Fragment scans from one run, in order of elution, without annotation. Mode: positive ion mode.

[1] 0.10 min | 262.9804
82.9989; 17,
101.0101; 14,
101.9510; 25,
104.9947; 31,
143.0120; 7,
143.0251; 15,
143.0551; 35,
160.9462; 8,
162.0052; 9,
174.8999; 13,
179.0682; 6,
180.1171; 5,
203.0776; 24,
203.1113; 28,
204.9400; 11,
218.8885; 3,
244.9816; 4,
262.9823; 100

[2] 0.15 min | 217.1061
54.9866; 4,
59.0628; 2,
88.1131; 4,
97.9924; 3,
98.9758; 100,
115.9698; 5,
155.0715; 5,
157.0180; 43,
158.0130; 24,
158.9933; 2,
173.0774; 9,
175.9862; 5,
200.1429; 4,
217.1059; 85

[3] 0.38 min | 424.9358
96.9226; 17,
112.8959; 4,
120.9674; 6,
186.9995; 4,
202.9694; 6,
202.9878; 2,
229.0476; 23,
260.9275; 63,
261.0154; 3,
261.0519; 2,
268.9984; 4,
284.9726; 17,
342.9237; 5,
343.0378; 3,
365.0971; 100,
387.0893; 4,
407.1086; 3,
424.9360; 45

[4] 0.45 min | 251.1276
57.0727; 3,
59.0503; 6,
133.0621; 3,
135.0451; 10,
135.0767; 4,
139.0373; 9,
149.0240; 17,
153.0524; 9,
173.0984; 5,
177.0513; 8,
187.1399; 3,
191.1053; 6,
193.0860; 6,
193.1213; 3,
209.1163; 100,
233.1145; 8,
233.1557; 4,
251.1260; 64

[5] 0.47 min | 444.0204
88.1105; 11,
157.0911; 30,
202.0371; 77,
223.1661; 9,
334.8932; 11,
361.1852; 11,
381.8837; 12,
383.9759; 47,
386.0683; 23,
386.0823; 100,
386.0983; 23,
391.2785; 48,
399.2674; 48,
409.2834; 37,
426.2686; 37,
427.3124; 37

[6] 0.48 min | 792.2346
387.1837; 2,
388.1862; 4,
389.1840; 3,
406.0659; 17,
409.1631; 100,
425.1353; 2,
792.2377; 34

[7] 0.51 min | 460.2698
107.0864; 3,
119.0859; 60,
129.0556; 2,
135.0802; 20,
147.0644; 2,
281.1367; 13,
295.1173; 3,
397.1967; 2,
415.2105; 81,
460.2669; 100

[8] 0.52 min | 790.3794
105.0701; 7,
121.0644; 3,
267.1216; 9,
281.1006; 2,
369.1656; 2,
387.1790; 100,
404.2054; 54,
790.3757; 23

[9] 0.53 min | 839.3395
425.1343; 30,
453.1653; 100,
839.3340; 15

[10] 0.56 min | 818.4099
119.0858; 12,
135.0802; 4,
267.1219; 2,
281.1370; 6,
387.1795; 28,
404.2060; 14,
415.2103; 100,
432.2377; 47,
818.4064; 24

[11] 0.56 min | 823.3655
409.1616; 24,
437.1925; 100,
823.3607; 26

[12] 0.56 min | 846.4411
119.0857; 15,
135.0806; 7,
281.1379; 15,
295.1175; 5,
397.2007; 5,
415.2094; 100,
432.2359; 51,
846.4371; 17

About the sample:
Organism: Homo sapiens
Study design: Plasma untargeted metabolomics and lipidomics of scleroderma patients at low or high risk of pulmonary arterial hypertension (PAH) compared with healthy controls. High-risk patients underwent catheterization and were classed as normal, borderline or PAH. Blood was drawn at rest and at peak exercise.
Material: plasma
Method: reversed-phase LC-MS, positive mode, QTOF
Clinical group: scleroderma, low risk of PAH
Treatment: peak exercise
Project: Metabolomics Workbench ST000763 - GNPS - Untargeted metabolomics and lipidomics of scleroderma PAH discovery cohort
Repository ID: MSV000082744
